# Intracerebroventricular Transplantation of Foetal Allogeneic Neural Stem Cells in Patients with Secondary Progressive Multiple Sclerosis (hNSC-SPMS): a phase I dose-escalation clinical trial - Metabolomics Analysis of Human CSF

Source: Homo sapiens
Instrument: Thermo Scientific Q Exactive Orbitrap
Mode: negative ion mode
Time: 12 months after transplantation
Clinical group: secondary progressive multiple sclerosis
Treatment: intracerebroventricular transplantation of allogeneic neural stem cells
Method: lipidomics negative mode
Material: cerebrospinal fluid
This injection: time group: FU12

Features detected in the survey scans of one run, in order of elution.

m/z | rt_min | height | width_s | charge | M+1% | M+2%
318.0363 | 1.03 | 8.6e4 | 8 | - | - | -
399.0401 | 1.03 | 1.1e4 | 5 | - | - | -
281.2489 | 1.03 | 8.1e3 | 13 | - | - | -
320.0339 | 1.03 | 7.8e3 | 5 | - | - | -
209.0667 | 1.03 | 7.3e3 | 9 | - | - | -
238.9897 | 1.04 | 1.4e4 | 22 | - | - | -
244.9976 | 1.04 | 8.9e3 | 3 | - | - | -
239.1287 | 1.04 | 8.6e3 | 9 | - | - | -
360.0169 | 1.05 | 1.0e4 | 12 | - | - | -
221.0929 | 1.05 | 8.3e3 | 10 | - | - | -
237.9925 | 1.05 | 1.1e4 | 23 | - | - | -
142.0498 | 1.05 | 8.4e3 | 5 | - | - | -
341.2083 | 1.05 | 7.4e3 | 5 | - | - | -
252.1719 | 1.06 | 9.3e3 | 5 | - | - | -
189.0065 | 1.06 | 8.9e3 | 3 | - | - | -
229.1190 | 1.06 | 8.0e3 | 3 | - | - | -
150.0743 | 1.07 | 8.2e3 | 4 | - | - | -
393.9629 | 1.07 | 7.0e3 | 2 | - | - | -
146.9649 | 1.07 | 3.7e4 | 20 | - | - | -
275.1144 | 1.07 | 3.1e4 | 32 | - | - | -
201.0613 | 1.07 | 2.5e4 | 19 | - | - | -
301.1444 | 1.07 | 1.1e4 | 9 | - | - | -
187.1081 | 1.07 | 1.0e4 | 23 | - | - | -
194.9812 | 1.07 | 1.0e4 | 20 | - | - | -
212.0747 | 1.08 | 1.5e4 | 7 | - | - | -
193.0977 | 1.09 | 5.7e4 | 100 | - | - | -
286.1665 | 1.09 | 1.8e4 | 19 | - | - | -
171.0192 | 1.09 | 1.5e4 | 36 | - | - | -
126.9999 | 1.09 | 1.3e4 | 6 | - | - | -
182.1008 | 1.09 | 1.3e4 | 7 | - | - | -
178.0866 | 1.09 | 1.2e4 | 9 | - | - | -
144.1019 | 1.09 | 1.2e4 | 35 | - | - | -
200.9033 | 1.09 | 9.8e3 | 15 | - | - | -
172.0872 | 1.09 | 9.6e3 | 7 | - | - | -
157.1224 | 1.09 | 8.5e4 | 45 | - | - | -
237.1242 | 1.09 | 2.8e4 | 61 | - | - | -
173.0712 | 1.09 | 2.8e4 | 61 | - | - | -
174.0011 | 1.09 | 2.0e4 | 38 | - | - | -
200.1287 | 1.09 | 1.2e4 | 38 | - | - | -
318.9952 | 1.09 | 1.0e4 | 11 | - | - | -
184.0972 | 1.10 | 3.6e4 | 115 | - | - | -
235.9784 | 1.10 | 3.3e4 | 30 | - | - | -
398.9439 | 1.10 | 2.2e4 | 3 | - | - | -
198.1241 | 1.10 | 2.0e4 | 58 | - | - | -
185.0824 | 1.10 | 1.9e4 | 44 | - | - | -
166.0612 | 1.10 | 1.8e4 | 20 | - | - | -
169.0610 | 1.10 | 1.5e4 | 45 | - | - | -
173.0923 | 1.10 | 1.5e4 | 25 | - | - | -
174.9539 | 1.10 | 1.4e4 | 6 | - | - | -
179.1181 | 1.10 | 1.2e4 | 39 | - | - | -
222.9356 | 1.11 | 7.3e4 | 3 | - | - | -
242.0383 | 1.11 | 4.7e4 | 8 | - | - | -
238.9689 | 1.11 | 3.5e4 | 25 | - | - | -
201.3222 | 1.11 | 2.1e4 | 18 | - | - | -
305.0313 | 1.11 | 2.1e4 | 10 | - | - | -
212.1403 | 1.11 | 1.9e4 | 6 | - | - | -
202.1079 | 1.11 | 1.7e4 | 39 | - | - | -
447.0824 | 1.11 | 1.6e4 | 7 | - | - | -
173.1175 | 1.11 | 1.5e4 | 26 | - | - | -
169.0860 | 1.11 | 1.3e4 | 28 | - | - | -
321.0623 | 1.12 | 1.2e5 | 5 | 1 | 19 | -
261.0416 | 1.12 | 9.0e4 | 5 | - | - | -
223.1199 | 1.12 | 8.2e4 | 5 | - | - | -
222.9326 | 1.12 | 6.1e4 | 3 | - | - | -
221.0484 | 1.12 | 5.5e4 | 3 | - | - | -
157.0347 | 1.12 | 5.0e4 | 25 | - | - | -
224.6712 | 1.12 | 4.3e4 | 3 | - | - | -
241.1808 | 1.12 | 4.0e4 | 12 | - | - | -
177.1025 | 1.12 | 4.0e4 | 79 | - | - | -
199.1083 | 1.12 | 2.4e4 | 51 | - | - | -
238.9558 | 1.12 | 2.3e4 | 6 | - | - | -
201.9035 | 1.12 | 2.2e4 | 10 | - | - | -
202.9028 | 1.12 | 2.1e4 | 45 | - | - | -
184.0095 | 1.12 | 1.9e4 | 33 | - | - | -
191.1181 | 1.12 | 1.6e4 | 18 | - | - | -
195.0771 | 1.12 | 1.6e4 | 40 | - | - | -
200.7273 | 1.12 | 1.5e4 | 3 | - | - | -
167.1181 | 1.12 | 1.4e4 | 44 | - | - | -
138.0912 | 1.12 | 1.1e4 | 4 | - | - | -
171.1210 | 1.12 | 8.3e3 | 5 | - | - | -
355.9985 | 1.13 | 4.7e4 | 3 | - | - | -
322.0509 | 1.13 | 4.7e4 | 5 | - | - | -
174.9916 | 1.13 | 4.5e4 | 56 | - | - | -
323.0474 | 1.13 | 4.0e4 | 3 | - | - | -
446.0848 | 1.13 | 3.1e4 | 4 | - | - | -
239.1400 | 1.13 | 3.0e4 | 56 | - | - | -
177.0662 | 1.13 | 2.8e4 | 61 | - | - | -
233.1292 | 1.13 | 2.4e4 | 16 | - | - | -
294.1824 | 1.13 | 2.4e4 | 7 | - | - | -
254.1508 | 1.13 | 2.3e4 | 11 | - | - | -
179.1012 | 1.13 | 2.0e4 | 50 | - | - | -
384.9499 | 1.13 | 1.6e4 | 3 | - | - | -
151.0602 | 1.13 | 1.2e4 | 11 | - | - | -
163.0868 | 1.13 | 8.1e4 | 62 | - | - | -
265.1557 | 1.13 | 2.7e4 | 14 | - | - | -
264.9516 | 1.13 | 2.6e4 | 6 | - | - | -
196.0972 | 1.13 | 2.1e4 | 13 | - | - | -
239.1631 | 1.13 | 2.1e4 | 7 | - | - | -
156.0558 | 1.13 | 1.7e4 | 44 | - | - | -
138.0742 | 1.13 | 1.3e4 | 37 | - | - | -
209.1289 | 1.14 | 7.6e4 | 114 | - | - | -
169.0974 | 1.14 | 6.1e4 | 97 | - | - | -
160.9345 | 1.14 | 2.3e4 | 5 | - | - | -
447.0642 | 1.14 | 2.1e4 | 14 | - | - | -
595.1210 | 1.14 | 2.0e4 | 3 | - | - | -
218.0937 | 1.14 | 1.8e4 | 13 | - | - | -
208.9501 | 1.14 | 1.6e4 | 10 | - | - | -
299.0514 | 1.14 | 1.5e4 | 2 | - | - | -
159.9381 | 1.14 | 1.3e4 | 3 | - | - | -
162.8924 | 1.15 | 6.0e4 | 9 | - | - | -
238.1558 | 1.15 | 2.6e4 | 61 | - | - | -
144.0655 | 1.15 | 2.4e4 | 49 | - | - | -
292.1671 | 1.15 | 2.1e4 | 42 | - | - | -
221.1040 | 1.15 | 2.0e4 | 13 | - | - | -
240.1357 | 1.15 | 1.9e4 | 10 | - | - | -
154.0499 | 1.15 | 1.9e4 | 18 | - | - | -
144.1018 | 1.15 | 1.7e4 | 10 | - | - | -
138.0549 | 1.15 | 3.5e4 | 64 | - | - | -
148.0758 | 1.15 | 3.2e4 | 45 | - | - | -
253.2167 | 1.15 | 2.0e4 | 6 | - | - | -
176.0919 | 1.15 | 1.8e4 | 10 | - | - | -
142.0497 | 1.15 | 1.4e4 | 9 | - | - | -
165.0772 | 1.15 | 1.3e4 | 41 | - | - | -
146.0235 | 1.15 | 1.1e4 | 8 | - | - | -
175.0869 | 1.16 | 3.5e4 | 90 | - | - | -
241.1558 | 1.16 | 2.7e4 | 13 | - | - | -
251.1402 | 1.16 | 2.1e4 | 48 | - | - | -
160.0507 | 1.16 | 1.4e4 | 7 | - | - | -
150.0662 | 1.17 | 1.1e5 | 5 | - | - | -
149.0709 | 1.17 | 8.0e4 | 2 | - | - | -
140.0706 | 1.17 | 7.5e4 | 49 | 1 | 9 | -
250.1560 | 1.17 | 4.3e4 | 72 | - | - | -
266.1508 | 1.17 | 3.0e4 | 7 | - | - | -
135.0552 | 1.17 | 2.9e4 | 58 | - | - | -
252.1348 | 1.17 | 2.3e4 | 11 | - | - | -
206.1291 | 1.17 | 2.2e4 | 8 | - | - | -
200.0823 | 1.17 | 2.2e4 | 58 | - | - | -
189.1025 | 1.17 | 2.1e4 | 60 | - | - | -
310.1774 | 1.17 | 1.7e4 | 2 | - | - | -
237.1361 | 1.17 | 1.7e4 | 9 | - | - | -
160.0870 | 1.17 | 1.5e4 | 4 | - | - | -
145.0508 | 1.17 | 1.2e4 | 6 | - | - | -
202.1077 | 1.17 | 2.1e4 | 4 | - | - | -
387.0264 | 1.17 | 1.5e4 | 7 | - | - | -
130.0861 | 1.17 | 1.3e4 | 6 | - | - | -
297.2438 | 1.18 | 2.2e4 | 4 | - | - | -
264.1716 | 1.18 | 2.1e4 | 10 | - | - | -
214.0979 | 1.18 | 2.0e4 | 7 | - | - | -
143.9903 | 1.18 | 2.0e4 | 47 | - | - | -
235.1093 | 1.18 | 1.7e4 | 8 | - | - | -
242.2210 | 1.18 | 1.5e4 | 8 | - | - | -
375.0420 | 1.18 | 1.5e4 | 2 | - | - | -
445.2961 | 1.18 | 1.4e4 | 3 | - | - | -
269.2487 | 1.19 | 4.0e4 | 55 | - | - | -
235.1445 | 1.19 | 3.1e4 | 21 | - | - | -
288.1814 | 1.19 | 1.7e4 | 7 | - | - | -
238.1198 | 1.19 | 1.6e4 | 7 | - | - | -
241.1196 | 1.19 | 1.2e4 | 3 | - | - | -
425.0396 | 1.19 | 1.1e4 | 6 | - | - | -
356.9972 | 1.19 | 9.9e3 | 3 | - | - | -
148.0868 | 1.19 | 8.0e3 | 4 | - | - | -
161.0446 | 1.19 | 6.5e4 | 15 | - | - | -
400.9988 | 1.19 | 1.5e4 | 3 | - | - | -
200.7300 | 1.19 | 1.4e4 | 4 | - | - | -
341.2077 | 1.19 | 1.2e4 | 6 | - | - | -
158.1256 | 1.19 | 1.2e4 | 7 | - | - | -
183.1132 | 1.20 | 1.1e5 | 97 | - | - | -
211.1084 | 1.20 | 6.7e4 | 64 | - | - | -
152.0707 | 1.20 | 3.4e4 | 59 | - | - | -
158.0714 | 1.20 | 1.7e4 | 47 | - | - | -
143.0815 | 1.20 | 1.5e4 | 38 | - | - | -
168.0017 | 1.20 | 1.4e4 | 17 | - | - | -
247.1196 | 1.20 | 1.3e4 | 9 | - | - | -
158.0351 | 1.20 | 1.3e4 | 10 | - | - | -
187.1079 | 1.20 | 1.1e4 | 4 | - | - | -
198.0767 | 1.20 | 1.1e4 | 3 | - | - | -
172.1414 | 1.20 | 9.4e3 | 3 | - | - | -
133.0759 | 1.20 | 8.2e3 | 4 | - | - | -
187.0090 | 1.21 | 7.8e4 | 95 | - | - | -
140.0705 | 1.21 | 7.7e4 | 8 | - | - | -
154.0862 | 1.21 | 6.3e4 | 9 | - | - | -
301.0056 | 1.21 | 3.7e4 | 5 | - | - | -
281.1510 | 1.21 | 1.7e4 | 7 | - | - | -
244.1204 | 1.21 | 1.5e4 | 3 | - | - | -
301.1671 | 1.21 | 1.4e4 | 5 | - | - | -
134.0711 | 1.21 | 1.2e4 | 5 | - | - | -
185.1285 | 1.21 | 1.2e4 | 7 | - | - | -
178.0867 | 1.21 | 1.1e4 | 4 | - | - | -
128.0340 | 1.21 | 1.1e4 | 7 | - | - | -
139.0752 | 1.21 | 7.6e3 | 6 | - | - | -
143.0451 | 1.21 | 8.0e4 | 40 | - | - | -
223.1195 | 1.21 | 5.6e4 | 4 | - | - | -
212.0749 | 1.21 | 1.8e4 | 7 | - | - | -
381.0094 | 1.21 | 1.3e4 | 7 | - | - | -
178.0611 | 1.21 | 1.3e4 | 10 | - | - | -
240.8701 | 1.21 | 1.2e4 | 3 | - | - | -
126.9999 | 1.21 | 9.6e3 | 4 | - | - | -
595.1005 | 1.22 | 1.3e4 | 3 | - | - | -
136.0756 | 1.22 | 1.1e4 | 5 | - | - | -
253.1553 | 1.23 | 2.3e4 | 18 | - | - | -
